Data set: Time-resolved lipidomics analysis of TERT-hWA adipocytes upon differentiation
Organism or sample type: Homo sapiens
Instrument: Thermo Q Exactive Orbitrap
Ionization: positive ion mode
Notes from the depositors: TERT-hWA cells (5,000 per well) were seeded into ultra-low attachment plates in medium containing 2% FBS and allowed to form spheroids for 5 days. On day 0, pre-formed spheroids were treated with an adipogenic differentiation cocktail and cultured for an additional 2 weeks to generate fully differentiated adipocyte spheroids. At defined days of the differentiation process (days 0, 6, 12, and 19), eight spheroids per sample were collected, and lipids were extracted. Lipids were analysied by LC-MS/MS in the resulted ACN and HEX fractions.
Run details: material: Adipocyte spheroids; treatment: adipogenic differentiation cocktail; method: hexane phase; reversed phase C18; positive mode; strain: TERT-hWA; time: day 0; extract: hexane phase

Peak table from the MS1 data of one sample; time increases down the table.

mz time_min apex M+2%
423.295 3.40 2.3e4 -
528.772 3.40 2.0e4 -
356.316 3.44 6.5e4 -
323.190 3.44 2.5e4 -
310.223 3.44 2.5e4 -
311.256 3.49 2.2e5 -
418.317 3.49 1.5e5 -
390.286 3.49 1.3e5 -
412.306 3.49 8.8e4 -
390.301 3.49 7.7e4 -
552.789 3.49 3.6e4 -
486.798 3.49 3.1e4 -
460.784 3.49 2.3e4 -
359.859 3.49 2.1e4 -
378.322 3.53 1.2e5 -
425.288 3.53 1.1e5 -
254.248 3.53 6.9e4 -
477.359 3.53 6.7e4 -
276.119 3.53 5.1e4 -
498.828 3.53 4.5e4 -
271.206 3.53 3.6e4 -
371.102 3.53 3.0e4 -
252.051 3.53 2.6e4 -
286.311 3.53 2.4e4 -
273.139 3.53 2.1e4 -
446.349 3.58 1.0e5 -
455.346 3.58 8.4e4 -
428.200 3.58 4.3e4 -
466.411 3.58 3.6e4 -
318.166 3.58 2.7e4 -
476.769 3.58 2.6e4 -
428.374 3.58 2.2e4 -
313.162 3.58 1.9e4 -
452.338 3.62 1.3e5 -
682.364 3.62 1.1e5 -
654.333 3.62 8.1e4 -
329.361 3.62 3.5e4 -
604.791 3.62 3.4e4 -
436.364 3.62 2.7e4 -
333.300 3.67 1.9e5 -
456.231 3.67 1.1e5 -
271.033 3.67 4.9e4 -
539.320 3.67 4.8e4 -
389.269 3.67 4.7e4 -
416.374 3.67 3.8e4 -
355.282 3.67 3.6e4 -
698.793 3.67 3.2e4 -
409.315 3.67 2.7e4 -
304.176 3.67 2.5e4 -
301.901 3.67 2.4e4 -
386.327 3.67 2.3e4 -
276.217 3.67 2.3e4 -
375.196 3.71 2.2e5 -
804.605 3.71 1.1e5 -
456.369 3.71 1.0e5 -
368.280 3.71 6.9e4 -
411.173 3.71 6.8e4 -
287.237 3.71 4.8e4 -
396.312 3.71 4.0e4 -
374.840 3.71 3.6e4 -
422.349 3.71 3.1e4 -
505.863 3.71 3.1e4 -
394.296 3.71 2.8e4 -
268.155 3.71 2.6e4 -
252.181 3.71 2.4e4 -
391.342 3.71 2.3e4 -
760.579 3.75 1.3e5 -
422.385 3.75 9.0e4 -
334.295 3.75 5.0e4 -
399.251 3.75 3.1e4 -
536.167 3.75 2.9e4 -
362.327 3.75 2.9e4 -
352.234 3.75 2.9e4 -
295.957 3.75 2.4e4 -
294.192 3.75 2.3e4 -
267.121 3.75 2.2e4 -
554.786 3.75 2.1e4 -
436.262 3.80 5.6e4 -
350.218 3.80 3.3e4 -
303.272 3.80 2.9e4 -
311.147 3.80 2.4e4 -
716.553 3.84 1.9e5 -
356.353 3.84 1.5e5 -
285.222 3.84 4.9e4 -
620.777 3.84 3.1e4 -
640.834 3.84 3.0e4 -
285.064 3.84 2.8e4 -
311.295 3.89 1.4e5 -
576.845 3.89 2.9e4 -
288.922 3.93 1.1e5 -
412.343 3.93 1.0e5 -
346.296 3.93 3.6e4 -
300.278 3.93 3.3e4 -
606.788 3.93 3.3e4 -
292.212 3.93 3.1e4 -
467.216 3.98 2.3e5 -
384.311 3.98 1.9e5 -
328.358 3.98 1.6e5 -
475.376 3.98 1.4e5 -
304.895 3.98 1.2e5 -
402.825 3.98 1.1e5 -
430.841 3.98 9.0e4 -
372.882 3.98 8.7e4 -
377.327 3.98 7.6e4 -
615.488 3.98 7.4e4 -
385.351 3.98 6.9e4 -
356.910 3.98 5.8e4 -
357.356 3.98 5.3e4 -
301.293 3.98 5.2e4 -
409.234 4.02 2.3e5 -
658.511 4.02 1.0e5 -
508.348 4.02 9.3e4 -
508.858 4.02 7.1e4 -
460.343 4.02 6.8e4 -
320.280 4.02 6.1e4 -
423.290 4.02 5.6e4 -
375.067 4.02 4.6e4 -
775.478 4.07 9.5e4 -
416.813 4.07 8.0e4 -
292.864 4.07 7.9e4 -
362.853 4.07 5.4e4 -
492.885 4.07 4.8e4 -
466.375 4.07 4.4e4 -
388.255 4.07 3.9e4 -
261.110 4.07 3.5e4 -
369.385 4.11 1.3e5 -
307.857 4.11 4.4e4 -
418.810 4.11 4.4e4 -
329.361 4.11 3.8e4 -
370.236 4.11 3.5e4 -
310.223 4.11 2.9e4 -
441.301 4.16 5.9e4 -
422.348 4.16 3.9e4 -
251.164 4.16 2.8e4 -
394.296 4.20 1.2e5 -
370.369 4.20 1.1e5 -
349.237 4.20 1.0e5 -
334.295 4.20 5.6e4 -
338.797 4.20 4.1e4 -
498.828 4.20 4.1e4 -
259.206 4.20 4.0e4 -
273.221 4.20 3.1e4 -
432.799 4.20 2.9e4 -
468.348 4.24 1.9e5 -
398.270 4.24 1.5e5 -
440.317 4.24 1.4e5 -
454.332 4.24 1.1e5 -
645.467 4.24 6.1e4 -
424.898 4.24 5.4e4 -
408.332 4.24 3.6e4 -
337.314 4.24 3.4e4 -
359.859 4.24 3.3e4 -
381.341 4.24 3.0e4 -
306.192 4.24 2.8e4 -
623.454 4.29 9.2e4 -
371.102 4.29 7.6e4 -
275.237 4.29 4.0e4 -
354.337 4.29 3.9e4 -
524.452 4.29 3.5e4 -
302.233 4.29 2.7e4 -
601.440 4.34 1.2e5 -
313.274 4.34 1.1e5 -
457.330 4.34 6.1e4 -
372.347 4.34 5.9e4 -
354.300 4.34 2.9e4 -
385.155 4.34 2.7e4 -
420.333 4.34 2.6e4 -
317.886 4.34 2.4e4 -
579.427 4.38 1.5e5 -
385.379 4.38 8.9e4 -
325.310 4.38 8.4e4 -
286.274 4.38 2.8e4 -
446.363 4.42 1.7e5 -
330.301 4.42 1.6e5 -
335.256 4.42 9.0e4 -
295.263 4.42 6.5e4 -
352.233 4.42 3.5e4 -
460.784 4.42 2.6e4 -
557.414 4.47 1.7e5 -
486.359 4.47 8.1e4 -
384.208 4.47 3.4e4 -
554.786 4.47 3.1e4 -
295.152 4.47 2.6e4 -
288.233 4.51 2.2e5 -
535.401 4.51 2.1e5 -
391.342 4.51 9.0e4 -
308.295 4.51 6.6e4 -
293.173 4.51 2.8e4 -
513.388 4.56 1.8e5 -
400.285 4.56 1.5e5 -
282.279 4.56 9.2e4 -
386.364 4.56 3.4e4 -
365.267 4.56 3.2e4 -
498.278 4.56 2.3e4 -
374.839 4.60 3.5e4 -
360.238 4.60 2.9e4 -
328.285 4.60 2.9e4 -
269.175 4.60 2.7e4 -
315.045 4.65 2.2e5 -
256.264 4.65 2.1e5 -
